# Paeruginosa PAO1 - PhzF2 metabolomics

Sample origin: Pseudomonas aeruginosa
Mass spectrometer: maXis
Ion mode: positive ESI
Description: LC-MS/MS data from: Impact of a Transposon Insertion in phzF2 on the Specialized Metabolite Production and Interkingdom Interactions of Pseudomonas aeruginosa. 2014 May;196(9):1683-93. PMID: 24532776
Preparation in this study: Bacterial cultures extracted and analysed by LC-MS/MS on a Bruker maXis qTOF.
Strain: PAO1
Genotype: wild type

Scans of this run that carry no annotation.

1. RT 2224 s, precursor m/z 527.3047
525.2907 3, 383.2694 5, 382.2660 29, 381.2621 100, 359.1928 4, 358.1916 19, 357.1890 96, 341.3042 2, 229.1414 3, 213.1342 2, 212.1338 10, 211.1311 88, 187.0587 12, 169.0472 18

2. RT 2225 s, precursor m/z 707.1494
563.5325 57, 430.0904 57, 429.0801 52, 371.1040 88, 359.0666 91, 359.0302 88, 357.0689 62, 356.0752 100, 355.0715 90, 341.0335 67, 300.0646 76, 299.0669 60, 226.9490 93, 223.0686 86

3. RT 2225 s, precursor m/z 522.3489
381.2547 6, 376.1903 5, 341.3135 10, 189.1538 10, 173.1404 5, 171.1379 78, 154.1318 18, 153.1271 100, 135.1185 36, 129.0575 7, 115.0756 7, 111.1215 8, 107.0839 13, 95.0848 5

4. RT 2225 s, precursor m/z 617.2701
615.5640 5, 551.3124 10, 550.3079 26, 549.3013 35, 481.2746 5, 468.2484 7, 467.2253 13, 461.3936 5, 381.1720 7, 380.1736 35, 379.1707 100, 273.1006 5, 236.0808 5, 161.0541 5

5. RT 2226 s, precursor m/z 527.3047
525.2864 2, 383.2693 2, 382.2653 24, 381.2615 100, 359.1978 3, 358.1924 18, 357.1893 96, 229.1429 5, 212.1333 9, 211.1312 81, 193.1223 3, 187.0583 11, 169.0478 15

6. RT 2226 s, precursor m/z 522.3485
357.1900 12, 252.8765 4, 189.1487 14, 172.1414 12, 171.1380 93, 154.1305 11, 153.1279 100, 147.0676 8, 136.1207 6, 135.1178 22, 129.0550 9, 125.1352 7, 111.0842 4, 97.0658 5

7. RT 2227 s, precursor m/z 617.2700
550.3077 15, 549.3022 35, 481.2518 12, 467.2367 12, 381.1761 6, 380.1736 43, 379.2665 7, 379.1703 100, 329.2380 7, 273.1071 6, 234.1184 6, 231.0002 6, 167.0567 7, 126.0599 7

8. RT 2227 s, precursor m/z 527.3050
383.2696 4, 382.2650 22, 381.2622 100, 359.1960 3, 358.1924 20, 357.1893 96, 212.1341 8, 211.1314 67, 187.0581 11, 169.0478 14

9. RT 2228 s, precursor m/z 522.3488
381.2567 19, 357.1909 7, 211.1271 6, 177.0874 6, 172.1408 21, 171.1386 91, 154.1303 14, 153.1275 100, 147.0641 12, 136.1216 6, 135.1168 30, 129.0542 14, 111.0444 6, 97.0639 11

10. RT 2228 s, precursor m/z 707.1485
563.5400 28, 521.4236 26, 432.0865 46, 431.0847 62, 429.0875 48, 373.1002 31, 361.0292 31, 360.0294 25, 357.0730 100, 356.0710 31, 300.0650 30, 299.0692 31, 226.9508 23, 223.0644 49

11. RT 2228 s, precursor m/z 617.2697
551.3026 7, 550.2975 11, 549.3027 55, 468.2313 7, 443.2359 5, 385.2369 9, 381.1673 8, 380.1739 25, 379.1716 100, 333.2079 5, 297.1062 7, 273.1040 9, 255.1361 5, 171.0147 5

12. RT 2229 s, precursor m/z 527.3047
383.2690 3, 382.2656 22, 381.2621 98, 359.1944 5, 358.1914 19, 357.1893 100, 229.1397 2, 213.1322 2, 212.1347 16, 211.1315 69, 187.0586 11, 169.0470 16

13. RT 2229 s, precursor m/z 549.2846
381.1807 5, 380.1760 22, 379.1718 100, 234.1150 2, 233.1125 8, 215.1037 4, 149.0190 3, 104.9931 3

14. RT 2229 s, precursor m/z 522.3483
381.2680 8, 357.1923 7, 211.1310 5, 172.1419 16, 171.1390 75, 155.1328 4, 154.1315 21, 153.1283 100, 136.1196 11, 135.1176 28, 129.0540 8, 111.0445 6, 107.0869 4, 97.0655 9

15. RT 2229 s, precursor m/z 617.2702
571.2911 6, 550.3015 15, 549.3035 50, 481.2569 9, 467.2376 8, 387.2311 7, 381.1772 12, 380.1779 23, 379.1721 100, 234.1267 6, 226.9484 11, 181.1296 8, 149.0201 7, 133.0918 7

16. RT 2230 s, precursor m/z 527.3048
383.2714 3, 382.2649 19, 381.2622 100, 359.1968 4, 358.1931 19, 357.1883 96, 229.1402 2, 213.1344 2, 212.1342 9, 211.1316 75, 187.0581 8, 169.0477 7

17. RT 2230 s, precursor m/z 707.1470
445.1220 50, 431.0868 62, 373.0941 38, 360.0290 47, 359.0300 45, 357.0739 61, 356.0727 100, 355.0702 53, 300.0667 44, 226.9531 77, 225.0600 37, 224.0668 52, 223.0657 67, 169.0521 38

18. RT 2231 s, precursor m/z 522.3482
381.2555 14, 357.1833 8, 211.1316 7, 189.1477 7, 184.8875 8, 172.1398 20, 171.1378 82, 154.1320 21, 153.1280 100, 135.1183 54, 129.0558 8, 111.0770 5, 107.0877 8, 97.0645 10

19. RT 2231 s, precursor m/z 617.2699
615.5728 9, 614.5489 6, 550.3057 22, 549.2993 48, 481.2442 9, 467.2253 10, 387.2312 7, 381.1711 5, 380.1730 20, 379.1698 100, 339.2973 7, 313.2590 7, 285.1358 6, 223.1355 6

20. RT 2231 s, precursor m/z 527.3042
383.2679 4, 382.2642 30, 381.2622 100, 359.1952 4, 358.1922 18, 357.1897 84, 229.1412 2, 213.1348 3, 212.1339 9, 211.1310 89, 193.1224 2, 187.0569 13, 169.0474 9, 153.1295 2

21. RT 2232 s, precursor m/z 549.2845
381.1747 4, 380.1733 28, 379.1713 100, 351.1365 3, 233.1122 4, 210.0616 2, 209.0526 5, 193.0515 3, 177.1125 3, 165.0863 4, 133.0826 2, 109.1043 2

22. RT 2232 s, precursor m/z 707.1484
563.5347 74, 521.3970 57, 431.0966 62, 372.0994 49, 371.0974 74, 360.0309 51, 357.0685 87, 356.0709 100, 355.0742 65, 299.0688 71, 226.9513 78, 225.0553 62, 224.0633 49, 223.0658 94

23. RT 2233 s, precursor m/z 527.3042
525.2917 4, 383.2705 3, 382.2650 15, 381.2617 100, 359.1988 3, 358.1926 16, 357.1892 82, 212.1328 12, 211.1306 77, 187.0574 14, 169.0475 16

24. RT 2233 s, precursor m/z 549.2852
481.2707 4, 380.1760 28, 379.1721 100, 351.1457 5, 345.2447 4, 321.1367 4, 248.1997 4, 233.1087 6, 177.1085 5, 165.1055 5, 149.0156 4, 147.0930 3, 146.9821 3, 133.0879 10

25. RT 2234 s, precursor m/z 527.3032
525.2888 11, 423.2660 10, 390.3047 9, 382.2637 34, 381.2610 94, 358.1919 15, 357.1895 100, 351.1673 7, 236.9433 7, 229.1405 8, 212.1314 20, 211.1310 83, 187.0581 15, 169.0483 24

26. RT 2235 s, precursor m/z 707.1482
563.5462 63, 521.4191 51, 431.0879 56, 361.0275 53, 359.0335 49, 357.0738 100, 356.0671 92, 355.0724 78, 299.0622 66, 297.0759 63, 226.9523 75, 224.0628 59, 223.0646 51, 207.0287 66

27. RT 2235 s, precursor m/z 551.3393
485.2981 6, 461.2659 9, 381.1743 11, 380.1740 24, 379.1716 100, 351.1446 6, 349.1803 7, 345.2450 19, 314.1887 6, 311.2982 7, 270.2821 6, 270.2527 6, 233.1121 6, 193.0598 6

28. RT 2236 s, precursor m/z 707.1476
446.1032 34, 373.0960 57, 372.1003 29, 361.0317 46, 358.0743 46, 357.0717 100, 356.0771 46, 355.0755 55, 343.0186 29, 299.0602 55, 297.0873 32, 226.9514 65, 207.0339 36, 158.9656 36

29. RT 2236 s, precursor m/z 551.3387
380.1729 36, 379.1700 100, 351.1400 17, 345.2342 10, 329.1589 11, 276.1323 11, 270.2690 11, 264.2747 12, 226.9518 18, 160.9684 11

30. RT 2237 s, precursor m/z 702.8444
447.1165 21, 445.1221 62, 430.9143 25, 429.0895 39, 374.1013 24, 373.1058 39, 372.1024 32, 371.1024 100, 362.9274 50, 355.0720 31, 297.0818 33, 226.9533 67, 223.0636 38, 158.9641 23
